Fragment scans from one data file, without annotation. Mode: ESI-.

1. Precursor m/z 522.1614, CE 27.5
61.987	100
69.976	3
78.958	4
152.996	2
289.181	3

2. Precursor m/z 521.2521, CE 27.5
78.958	21
152.995	25
171.005	3
195.138	14
223.134	11
227.032	2
235.170	3
245.042	3
275.202	8
293.212	100
294.215	11
521.252	72

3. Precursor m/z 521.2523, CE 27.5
59.013	5
71.073	2
78.958	44
96.968	3
152.995	71
171.005	5
171.101	2
195.138	17
205.123	2
223.134	10
227.032	6
245.042	2
275.202	7
293.212	85
294.216	6
296.228	2
429.203	2
452.182	3
521.252	100

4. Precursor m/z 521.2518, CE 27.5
57.033	5
59.013	5
78.958	30
96.968	3
113.096	22
139.112	2
152.995	48
167.107	4
171.006	3
171.102	4
195.138	4
227.032	5
245.043	2
249.222	4
275.201	4
293.212	100
294.215	9
521.252	90

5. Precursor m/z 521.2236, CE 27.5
59.013	27
61.987	5
71.013	11
75.007	6
85.028	9
88.987	6
89.023	12
97.028	5
99.008	8
101.023	7
113.023	5
122.060	8
133.050	7
152.071	8
163.112	7
180.066	6
181.122	19
190.027	5
205.050	4
207.102	40
225.113	100
226.116	9
243.124	11
253.093	7
461.203	48
462.206	7
478.198	25
521.230	8

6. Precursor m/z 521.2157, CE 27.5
59.013	100
60.016	5
71.012	25
73.028	21
75.007	7
78.958	11
83.013	8
85.028	10
89.023	7
101.023	24
113.023	15
119.034	5
122.060	5
149.045	4
152.995	8
161.044	9
290.852	4
293.212	10
296.744	4
301.032	5
361.165	4

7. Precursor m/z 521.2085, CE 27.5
72.008	3
74.023	5
116.049	16
142.065	4
159.092	5
203.082	100
204.085	5
309.124	19
310.127	2

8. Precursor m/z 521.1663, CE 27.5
71.012	3
72.992	16
75.007	81
93.033	17
101.023	3
115.039	2
123.044	10
133.050	100
134.053	3
137.023	26
281.066	30
282.070	2
405.118	8
463.124	31
464.129	5
521.166	7

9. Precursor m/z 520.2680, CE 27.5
57.033	4
59.013	13
71.013	5
71.049	19
78.958	69
83.049	4
97.065	10
107.049	5
111.044	3
123.080	4
125.096	5
140.011	18
152.995	17
177.128	13
196.037	30
207.139	4
214.047	10
219.138	3
233.153	4
235.170	4
265.181	10
273.186	7
291.197	48
292.200	5
305.212	18
323.222	97
324.225	9
520.267	100

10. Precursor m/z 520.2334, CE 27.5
58.028	16
59.013	5
74.023	32
86.024	13
87.055	6
99.055	21
101.071	5
109.040	5
125.035	5
127.050	6
128.034	76
135.055	9
143.045	94
146.045	10
153.066	7
179.045	27
185.056	5
197.055	7
210.088	24
213.149	5
247.137	13
254.078	61
272.089	82
273.091	6
308.075	12
391.190	11
502.221	12
520.232	100

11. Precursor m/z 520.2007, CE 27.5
59.013	3
78.958	14
152.995	8
195.138	3
277.218	4
285.167	3
292.200	3
293.213	5
294.215	3
295.228	19
303.178	28
304.182	3
347.168	100
348.171	8
434.202	6
476.211	43
477.214	5

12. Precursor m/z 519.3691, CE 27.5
59.013	100
78.958	9
152.995	7
185.154	3
224.069	2
261.149	2
293.212	9
294.216	16
295.227	6
475.308	3

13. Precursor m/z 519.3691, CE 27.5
59.013	100
78.958	3
152.995	4

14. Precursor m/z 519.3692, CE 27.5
59.013	100
75.007	4
78.958	16
93.876	3
152.995	13
304.241	14
368.681	3
441.336	11
459.351	18
469.759	4

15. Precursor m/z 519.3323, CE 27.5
97.028	5
99.008	16
125.096	5
163.112	7
181.123	17
199.133	8
207.102	40
208.107	2
225.113	65
226.116	4
243.123	100
244.127	7
293.212	21
519.332	37

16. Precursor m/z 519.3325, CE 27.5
97.028	3
99.008	13
125.096	3
163.112	4
181.123	11
199.133	6
207.102	23
225.113	43
226.116	4
243.123	100
244.127	7
519.332	3

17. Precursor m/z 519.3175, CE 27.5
55.018	2
57.033	2
58.005	4
59.013	52
71.013	63
72.992	4
73.028	18
78.958	7
83.013	7
85.028	20
87.008	4
87.044	5
89.023	35
95.012	6
99.008	5
101.023	33
113.023	20
119.034	18
131.034	2
143.034	3
149.044	3
152.995	2
161.045	8
179.056	7
223.133	5
357.265	44
358.271	5
519.317	100

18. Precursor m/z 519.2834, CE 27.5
59.013	52
71.013	5
73.028	2
85.028	4
101.023	4
109.028	3
113.023	3
121.028	4
165.018	14
193.014	2
199.039	3
215.034	2
227.034	4
243.029	8
255.029	3
269.045	2
271.025	77
272.028	7
285.039	3
299.020	100
300.025	17
314.043	90
315.050	54
316.054	5
340.046	3
399.238	8
417.249	5
477.104	5

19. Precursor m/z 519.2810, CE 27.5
59.013	100
71.012	6
85.028	7
89.023	2
96.959	3
101.023	4
113.023	5
191.019	2
197.118	2
241.108	5
271.026	2
299.020	3
314.044	4
315.051	2
399.238	13
417.249	3
459.260	2

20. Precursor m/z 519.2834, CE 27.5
59.013	52
71.013	5
73.028	2
85.028	4
101.023	4
109.028	3
113.023	3
121.028	4
165.018	14
193.014	2
199.039	3
215.034	2
227.034	4
243.029	8
255.029	3
269.045	2
271.025	77
272.028	7
285.039	3
299.020	100
300.025	17
314.043	90
315.050	54
316.054	5
340.046	3
399.238	8
417.249	5
477.104	5

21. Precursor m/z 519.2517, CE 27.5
81.871	94
236.198	100
339.201	91

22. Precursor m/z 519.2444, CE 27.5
59.013	32
69.944	3
71.013	8
85.028	5
89.023	6
101.023	6
113.023	3
164.982	4
165.018	6
165.990	4
167.107	3
195.138	9
205.122	9
215.035	4
223.134	100
224.137	7
227.035	4
243.029	9
253.093	20
255.030	10
271.025	48
272.031	8
299.020	70
300.026	16
314.043	56
315.051	65
316.054	5
459.223	11

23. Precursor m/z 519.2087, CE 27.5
58.005	2
59.013	30
71.013	23
73.028	3
78.958	8
85.028	3
87.008	2
89.023	31
101.023	8
113.023	5
125.024	7
128.034	2
131.034	11
149.045	14
152.995	5
165.091	100
166.095	4
185.117	2
191.055	4
293.088	24
294.091	3
305.177	2

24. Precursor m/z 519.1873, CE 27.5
59.013	100
71.013	36
72.992	4
73.028	35
78.958	7
83.013	12
85.028	7
89.023	12
101.023	37
107.049	9
113.023	18
119.034	6
128.034	10
134.036	30
135.044	29
143.034	4
147.044	8
149.060	4
152.994	4
161.045	10
165.055	7
267.102	74
400.208	4
411.145	11
429.157	5
471.166	11
477.176	4
519.189	6

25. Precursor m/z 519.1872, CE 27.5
59.013	100
71.013	83
73.028	12
74.023	12
78.958	20
83.013	14
85.028	47
86.023	11
87.044	18
89.023	41
99.008	13
101.023	34
113.023	29
119.034	16
128.034	29
143.045	33
152.995	16
159.102	13
161.045	17
177.033	16
189.112	23
206.220	11
267.101	11
272.090	16
273.092	16
306.077	28
307.081	19
357.265	84

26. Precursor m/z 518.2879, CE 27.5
78.958	14
168.042	3
195.138	11
223.134	9
224.069	3
242.079	5
275.202	7
293.212	100
294.216	8
518.289	20

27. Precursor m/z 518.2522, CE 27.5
78.958	48
96.968	6
152.995	100
171.006	3
431.220	24
432.223	2
518.250	3

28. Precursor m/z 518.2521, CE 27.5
59.013	9
78.958	63
96.968	5
150.979	2
152.995	100
171.006	3
277.218	9
278.221	3
431.220	36
432.223	3
518.260	3

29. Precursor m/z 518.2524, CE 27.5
78.958	65
96.968	6
152.995	100
171.006	3
277.216	2
431.220	32

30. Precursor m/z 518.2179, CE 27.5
58.029	8
74.023	19
82.029	2
86.023	7
87.055	4
99.055	16
101.071	3
109.040	3
125.034	2
127.050	4
128.034	42
135.055	5
141.066	5
143.045	60
145.061	2
146.045	5
153.066	4
160.007	17
166.098	3
167.045	5
177.033	7
179.046	13
210.088	11
254.078	18
272.089	26
288.066	11
306.077	100
307.079	5

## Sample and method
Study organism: Cucurbita moschata
Mass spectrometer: Q Exactive
Data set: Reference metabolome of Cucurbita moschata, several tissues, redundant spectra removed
